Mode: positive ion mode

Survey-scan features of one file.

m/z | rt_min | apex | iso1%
506.357 | 6.74 | 8.0e3 | -
426.356 | 6.75 | 9.5e3 | -
239.962 | 6.75 | 5.1e3 | -
255.942 | 6.76 | 6.6e3 | -
590.426 | 6.76 | 1.0e4 | 35
604.405 | 6.76 | 6.1e3 | 36
125.084 | 6.77 | 6.3e3 | -
494.322 | 6.77 | 2.2e4 | 18
495.323 | 6.77 | 4.6e3 | -
546.398 | 6.78 | 9.3e3 | 32
677.338 | 6.79 | 7.3e3 | 36
184.002 | 6.79 | 7.2e3 | -
287.662 | 6.79 | 6.7e3 | 33
512.309 | 6.79 | 6.1e3 | 22
536.370 | 6.80 | 3.7e4 | -
394.269 | 6.80 | 1.1e4 | 25
537.351 | 6.80 | 1.0e4 | -
534.390 | 6.80 | 6.2e3 | 25
560.381 | 6.80 | 5.7e3 | -
507.328 | 6.80 | 5.1e3 | -
485.232 | 6.80 | 5.0e3 | -
372.280 | 6.80 | 4.8e3 | -
558.348 | 6.80 | 4.4e3 | -
502.372 | 6.81 | 6.6e3 | -
463.298 | 6.82 | 5.1e3 | -
400.273 | 6.82 | 4.7e3 | -
788.616 | 6.83 | 4.6e3 | -
110.008 | 6.83 | 1.1e4 | -
419.275 | 6.83 | 5.9e3 | 25
255.942 | 6.84 | 6.3e3 | -
375.250 | 6.84 | 6.3e3 | 20
245.635 | 6.84 | 1.6e4 | -
360.361 | 6.85 | 9.2e3 | 29
447.216 | 6.85 | 7.1e3 | 26
452.531 | 6.85 | 5.4e3 | -
474.294 | 6.85 | 1.9e4 | 25
428.584 | 6.86 | 3.4e4 | 7
496.374 | 6.86 | 9.8e3 | 22
574.388 | 6.86 | 6.5e3 | 40
324.289 | 6.86 | 5.1e3 | -
346.268 | 6.86 | 5.0e3 | -
788.607 | 6.86 | 4.4e3 | -
450.355 | 6.87 | 2.6e4 | 24
494.357 | 6.87 | 5.6e3 | -
520.273 | 6.88 | 1.1e4 | 27
261.140 | 6.88 | 7.5e3 | -
477.227 | 6.88 | 7.3e3 | -
504.305 | 6.88 | 2.5e4 | 23
546.353 | 6.90 | 6.0e4 | 23
281.662 | 6.90 | 3.5e4 | 27
490.329 | 6.90 | 9.2e3 | -
524.607 | 6.90 | 8.2e3 | -
104.106 | 6.91 | 3.8e4 | 5
608.321 | 6.91 | 1.0e4 | 35
184.072 | 6.91 | 8.6e3 | -
323.638 | 6.91 | 4.3e3 | -
372.272 | 6.93 | 4.7e3 | -
115.963 | 6.94 | 7.4e3 | -
312.362 | 6.94 | 6.6e3 | -
556.454 | 6.94 | 5.6e3 | 32
184.984 | 6.94 | 7.0e3 | -
400.273 | 6.94 | 5.3e3 | 39
450.291 | 6.94 | 4.7e3 | -
665.470 | 6.95 | 5.7e3 | -
627.533 | 6.95 | 5.5e3 | 45
225.911 | 6.96 | 9.2e3 | -
184.002 | 6.96 | 6.5e3 | -
400.379 | 6.96 | 5.5e3 | 23
478.328 | 6.96 | 2.5e4 | 23
309.203 | 6.97 | 1.1e4 | 13
239.962 | 6.97 | 5.0e3 | -
343.288 | 6.97 | 7.6e3 | -
185.114 | 6.98 | 6.2e3 | -
371.766 | 6.98 | 7.5e3 | -
508.336 | 6.99 | 5.3e3 | -
441.188 | 7.00 | 9.4e3 | 19
285.241 | 7.00 | 4.7e3 | -
480.404 | 7.00 | 2.8e4 | 30
403.234 | 7.00 | 4.5e3 | -
279.094 | 7.01 | 4.4e4 | -
808.582 | 7.02 | 2.7e4 | 39
780.549 | 7.02 | 1.9e4 | 38
867.541 | 7.02 | 1.1e4 | 47
828.550 | 7.02 | 9.6e3 | 44
754.533 | 7.02 | 9.4e3 | 41
832.584 | 7.02 | 8.7e3 | -
804.550 | 7.02 | 8.6e3 | 36
302.614 | 7.02 | 8.1e3 | -
588.258 | 7.02 | 8.0e3 | -
399.217 | 7.02 | 6.2e3 | -
798.536 | 7.02 | 4.9e3 | -
768.564 | 7.02 | 4.7e3 | -
600.472 | 7.02 | 4.4e3 | -
538.243 | 7.02 | 3.8e4 | 23
269.643 | 7.02 | 3.5e4 | 26
566.278 | 7.02 | 2.7e4 | 30
520.774 | 7.02 | 1.3e4 | -
550.387 | 7.02 | 1.2e4 | 27
529.255 | 7.02 | 1.0e4 | 47
512.282 | 7.02 | 9.8e3 | 69
583.267 | 7.02 | 7.6e3 | -
367.179 | 7.02 | 4.9e3 | -
752.939 | 7.02 | 4.4e3 | 60
611.921 | 7.02 | 4.3e3 | 71
963.638 | 7.03 | 6.2e4 | 45
461.265 | 7.03 | 4.8e4 | 19
504.533 | 7.03 | 3.3e4 | -
464.531 | 7.03 | 2.5e4 | -
985.610 | 7.03 | 2.0e4 | 51
518.256 | 7.03 | 2.0e4 | -
261.650 | 7.03 | 1.5e4 | -
500.244 | 7.03 | 1.3e4 | -
760.928 | 7.03 | 1.3e4 | 76
421.271 | 7.03 | 1.3e4 | 21
494.313 | 7.03 | 1.0e4 | -
271.980 | 7.03 | 7.1e3 | -
940.532 | 7.03 | 6.4e3 | 50
958.539 | 7.03 | 6.0e3 | 50
443.250 | 7.03 | 5.4e3 | -
459.217 | 7.03 | 5.4e3 | -
262.633 | 7.03 | 4.9e3 | -
495.242 | 7.03 | 4.3e3 | -
310.309 | 7.03 | 4.6e4 | 18
273.163 | 7.03 | 1.8e4 | -
252.649 | 7.03 | 7.2e3 | 36
530.254 | 7.03 | 6.3e3 | -
503.290 | 7.03 | 5.0e3 | 33
290.138 | 7.04 | 1.0e4 | -
781.950 | 7.04 | 9.2e3 | 75
550.285 | 7.04 | 4.4e3 | 53
514.333 | 7.05 | 2.8e4 | 62
531.308 | 7.05 | 1.8e4 | 48
541.294 | 7.05 | 1.3e4 | 46
533.306 | 7.05 | 8.9e3 | 38
500.799 | 7.05 | 7.5e3 | -
491.794 | 7.05 | 5.7e3 | 59
627.471 | 7.05 | 4.9e4 | 25
526.176 | 7.05 | 3.7e4 | -
525.019 | 7.05 | 2.4e4 | -
184.072 | 7.05 | 1.8e4 | -
794.990 | 7.05 | 7.5e3 | 87
177.956 | 7.05 | 5.0e3 | -
510.770 | 7.05 | 4.6e3 | -
303.693 | 7.05 | 4.3e3 | -
282.673 | 7.06 | 2.8e4 | 26
805.025 | 7.06 | 2.0e4 | 93
528.918 | 7.06 | 1.2e4 | -
311.162 | 7.06 | 1.1e4 | 32
283.661 | 7.06 | 7.6e3 | -
370.367 | 7.06 | 6.8e3 | 28
375.213 | 7.06 | 6.4e3 | 65
312.160 | 7.06 | 4.8e3 | 33
797.032 | 7.06 | 4.7e3 | 101
282.669 | 7.06 | 2.8e4 | -
552.330 | 7.06 | 1.8e4 | 47
535.359 | 7.06 | 1.6e4 | 100
294.187 | 7.06 | 1.6e4 | 43
530.377 | 7.06 | 1.4e4 | -
554.335 | 7.06 | 1.3e4 | 61
808.028 | 7.06 | 1.1e4 | 77
291.646 | 7.06 | 8.3e3 | -
839.522 | 7.06 | 6.5e3 | 84
272.659 | 7.06 | 5.1e3 | -
388.202 | 7.06 | 4.4e3 | -
290.665 | 7.07 | 3.9e4 | 28
546.775 | 7.07 | 2.9e4 | -
592.347 | 7.07 | 1.1e4 | 35
303.192 | 7.07 | 9.7e3 | 24
626.302 | 7.07 | 9.4e3 | 23
512.418 | 7.07 | 5.0e3 | -
546.899 | 7.07 | 4.7e3 | -
323.638 | 7.07 | 1.7e4 | 31
646.278 | 7.07 | 1.7e4 | 47
625.314 | 7.07 | 1.7e4 | -
332.628 | 7.07 | 7.7e3 | -
442.388 | 7.07 | 7.2e3 | 30
315.650 | 7.07 | 6.7e3 | 42
630.305 | 7.07 | 5.5e3 | -
585.831 | 7.07 | 4.4e3 | 47
735.416 | 7.07 | 4.3e3 | 43
631.329 | 7.08 | 2.6e4 | 21
614.337 | 7.08 | 9.8e3 | 26
600.406 | 7.08 | 6.3e3 | -
832.576 | 7.08 | 4.3e3 | -
468.390 | 7.09 | 5.5e3 | 28
143.958 | 7.10 | 5.5e3 | -
429.323 | 7.10 | 5.6e3 | -
125.986 | 7.11 | 6.0e4 | -
429.317 | 7.11 | 5.7e3 | -
214.917 | 7.11 | 9.6e3 | -
385.292 | 7.11 | 5.9e3 | -
84.959 | 7.13 | 1.1e4 | -
490.330 | 7.13 | 1.0e4 | 27
367.319 | 7.13 | 9.9e3 | 28
297.238 | 7.13 | 4.7e3 | 21
530.322 | 7.13 | 2.8e4 | 23
273.646 | 7.13 | 1.5e4 | -
503.243 | 7.13 | 7.8e3 | -
425.266 | 7.14 | 3.3e4 | 23
143.994 | 7.14 | 5.4e3 | -
403.282 | 7.15 | 1.6e4 | 26
634.339 | 7.15 | 8.9e3 | 31
311.253 | 7.15 | 5.2e3 | -
294.672 | 7.15 | 3.8e4 | 30
488.357 | 7.15 | 2.1e4 | -
550.628 | 7.15 | 1.4e4 | -
110.007 | 7.16 | 8.0e3 | -
450.304 | 7.16 | 5.8e3 | -
167.011 | 7.17 | 6.3e3 | -
165.989 | 7.18 | 9.4e3 | -
185.117 | 7.18 | 4.6e3 | -
399.769 | 7.18 | 1.2e4 | 40
706.528 | 7.19 | 6.4e3 | 37
746.576 | 7.19 | 4.5e3 | -
341.178 | 7.20 | 2.3e4 | 21
325.199 | 7.20 | 4.3e3 | -
197.173 | 7.21 | 1.5e4 | -
282.635 | 7.21 | 1.3e4 | -
285.221 | 7.21 | 7.1e3 | -
359.151 | 7.21 | 7.0e3 | -
632.433 | 7.21 | 4.6e3 | 31
754.535 | 7.22 | 1.5e4 | 33
867.542 | 7.22 | 1.5e4 | -
534.303 | 7.22 | 9.2e3 | 39
751.394 | 7.22 | 8.2e3 | 42
567.272 | 7.22 | 7.5e3 | -
833.586 | 7.22 | 5.6e3 | -
741.531 | 7.22 | 5.5e3 | -
300.290 | 7.22 | 5.4e3 | -
805.553 | 7.22 | 4.8e3 | -
893.557 | 7.22 | 4.3e3 | 44
522.247 | 7.22 | 2.9e4 | 27
548.296 | 7.22 | 2.3e4 | -
312.324 | 7.22 | 2.1e4 | 23
969.595 | 7.22 | 1.8e4 | 50
484.251 | 7.22 | 1.7e4 | -
253.652 | 7.22 | 1.3e4 | -
502.260 | 7.22 | 1.0e4 | 21
798.539 | 7.22 | 7.6e3 | 35
768.574 | 7.22 | 6.9e3 | 40
506.293 | 7.22 | 5.2e3 | -
953.619 | 7.22 | 5.1e3 | 60
513.263 | 7.22 | 4.9e3 | 52
423.285 | 7.22 | 4.7e3 | -
445.268 | 7.23 | 3.0e4 | 19
312.327 | 7.23 | 2.0e4 | 23
488.538 | 7.23 | 2.0e4 | -
448.318 | 7.23 | 2.0e4 | -
467.938 | 7.23 | 1.6e4 | -
392.291 | 7.23 | 1.2e4 | 23
477.313 | 7.23 | 1.1e4 | 57
931.648 | 7.23 | 1.0e4 | 52
261.643 | 7.23 | 1.0e4 | -
337.275 | 7.23 | 7.8e3 | -
282.140 | 7.23 | 6.2e3 | -
388.391 | 7.23 | 5.9e3 | -
244.654 | 7.23 | 5.7e3 | -
746.595 | 7.23 | 5.6e3 | -
429.780 | 7.23 | 5.5e3 | 42
263.234 | 7.23 | 4.9e3 | -
987.567 | 7.23 | 4.8e3 | 57
504.778 | 7.23 | 4.8e3 | 29
603.924 | 7.23 | 4.6e3 | 90
271.616 | 7.23 | 4.5e3 | -
522.252 | 7.24 | 2.6e4 | 29
564.262 | 7.24 | 1.0e4 | 41
463.261 | 7.24 | 6.3e3 | 34
530.357 | 7.24 | 3.9e4 | 23
868.544 | 7.24 | 6.5e3 | -
283.137 | 7.24 | 5.4e3 | -
274.168 | 7.24 | 5.1e3 | -
744.574 | 7.24 | 4.8e3 | -
507.333 | 7.25 | 5.7e3 | 51
473.300 | 7.25 | 4.9e3 | -
744.562 | 7.25 | 4.4e3 | -
354.287 | 7.25 | 4.3e3 | -
341.304 | 7.25 | 1.5e4 | 21
379.283 | 7.25 | 8.0e3 | -
733.402 | 7.25 | 7.3e3 | 45
273.663 | 7.25 | 6.3e3 | -
510.623 | 7.25 | 5.2e3 | -
401.266 | 7.26 | 6.0e3 | 26
275.175 | 7.26 | 4.7e3 | -
104.106 | 7.27 | 2.0e4 | 6
485.113 | 7.27 | 2.0e4 | 35
445.120 | 7.27 | 4.6e3 | 48
482.420 | 7.28 | 5.8e4 | 23
279.233 | 7.28 | 3.7e4 | 17
317.178 | 7.28 | 9.3e3 | 21
549.297 | 7.28 | 5.1e3 | -
584.486 | 7.28 | 4.4e3 | 32
335.150 | 7.29 | 6.0e3 | -
142.979 | 7.30 | 8.2e3 | -
450.298 | 7.30 | 4.5e3 | -
751.413 | 7.30 | 9.1e3 | -
514.328 | 7.31 | 3.3e4 | 22
492.572 | 7.31 | 8.6e3 | -
399.322 | 7.31 | 5.7e3 | -
487.248 | 7.31 | 5.5e3 | -
530.293 | 7.31 | 5.2e3 | 21
265.650 | 7.32 | 9.0e3 | 30
337.273 | 7.33 | 2.4e4 | 20
197.118 | 7.33 | 2.3e4 | 22
377.265 | 7.33 | 2.2e4 | 19
439.235 | 7.33 | 1.5e4 | 25
245.224 | 7.33 | 1.2e4 | 16
340.393 | 7.33 | 6.1e3 | -
508.435 | 7.33 | 5.1e3 | 34
263.237 | 7.33 | 2.3e4 | -
536.407 | 7.33 | 1.7e4 | -
355.283 | 7.33 | 1.2e4 | 31
534.391 | 7.33 | 5.5e3 | 25
319.194 | 7.33 | 4.9e3 | -
746.579 | 7.34 | 6.0e3 | -
184.984 | 7.36 | 8.8e3 | -
326.305 | 7.37 | 1.2e4 | 22
372.271 | 7.37 | 4.7e3 | -
752.527 | 7.38 | 5.4e3 | -
143.958 | 7.39 | 6.9e3 | -
217.104 | 7.39 | 7.1e3 | -
305.246 | 7.39 | 4.4e3 | 21
361.234 | 7.41 | 1.3e4 | -
496.340 | 7.41 | 1.2e4 | 21
735.417 | 7.41 | 1.1e4 | 38
134.116 | 7.41 | 4.3e3 | -
478.328 | 7.42 | 1.0e4 | -
428.335 | 7.42 | 5.3e3 | 28
400.273 | 7.42 | 5.5e3 | -
538.386 | 7.43 | 2.0e4 | 25
560.371 | 7.43 | 8.1e3 | 29
149.081 | 7.43 | 4.6e3 | -
730.531 | 7.44 | 8.0e3 | -
215.092 | 7.44 | 5.1e3 | -
536.410 | 7.46 | 5.3e3 | -
385.167 | 7.46 | 5.7e4 | 21
311.236 | 7.46 | 4.8e4 | 21
518.360 | 7.46 | 3.1e4 | 23
351.217 | 7.46 | 2.0e4 | 30
293.226 | 7.46 | 9.8e3 | 25
435.180 | 7.46 | 8.3e3 | 26
383.166 | 7.46 | 6.5e3 | 24
755.538 | 7.46 | 5.7e3 | -
540.343 | 7.46 | 4.3e3 | -
368.195 | 7.47 | 2.1e4 | -
811.605 | 7.47 | 1.0e4 | -
199.187 | 7.47 | 7.2e3 | -
728.565 | 7.47 | 4.6e3 | -
247.167 | 7.47 | 4.5e3 | -
480.344 | 7.48 | 1.3e4 | 25
562.425 | 7.49 | 7.7e3 | 33
491.274 | 7.49 | 5.9e3 | -
679.417 | 7.49 | 5.1e3 | 40
142.982 | 7.50 | 5.1e3 | -
321.209 | 7.51 | 8.2e3 | -
241.884 | 7.51 | 7.1e3 | -
310.310 | 7.51 | 6.9e3 | -
280.095 | 7.51 | 4.4e3 | -
256.263 | 7.52 | 1.7e4 | 18
744.568 | 7.52 | 7.2e3 | -
427.303 | 7.52 | 5.4e3 | -
343.286 | 7.54 | 2.0e4 | 10
378.296 | 7.54 | 4.7e3 | -
237.222 | 7.54 | 4.5e4 | -
352.180 | 7.54 | 1.4e4 | -
219.210 | 7.54 | 1.4e4 | -
311.151 | 7.54 | 1.3e4 | 23
255.232 | 7.54 | 5.9e3 | -
334.204 | 7.54 | 5.6e3 | -
354.174 | 7.54 | 5.4e3 | -
318.226 | 7.54 | 4.8e3 | 31
735.674 | 7.55 | 2.0e4 | -
238.222 | 7.55 | 6.4e3 | -
755.493 | 7.55 | 4.8e3 | -
742.780 | 7.56 | 1.3e4 | -
796.546 | 7.56 | 1.1e4 | 36
368.199 | 7.56 | 4.0e4 | 44
455.181 | 7.56 | 3.7e4 | 21
714.738 | 7.56 | 3.3e4 | 13
473.416 | 7.56 | 2.8e4 | 6
377.185 | 7.56 | 2.0e4 | 48
159.076 | 7.56 | 2.0e4 | -
753.363 | 7.56 | 1.2e4 | 40
804.400 | 7.56 | 1.1e4 | 36
325.138 | 7.56 | 1.1e4 | 15
378.184 | 7.56 | 9.9e3 | 42
360.209 | 7.56 | 9.3e3 | 57
529.253 | 7.56 | 8.9e3 | 29
754.362 | 7.56 | 5.1e3 | -
703.452 | 7.56 | 4.7e3 | -
585.315 | 7.56 | 4.6e3 | 35
721.563 | 7.57 | 7.8e3 | -
585.321 | 7.57 | 4.5e3 | 36
484.436 | 7.57 | 2.9e4 | 29
510.452 | 7.58 | 2.1e4 | 31
757.378 | 7.58 | 4.9e3 | 41
327.216 | 7.58 | 2.8e4 | 30
118.064 | 7.58 | 2.1e4 | -
259.170 | 7.58 | 1.8e4 | 15
207.136 | 7.58 | 1.4e4 | 15
605.550 | 7.58 | 1.2e4 | 35
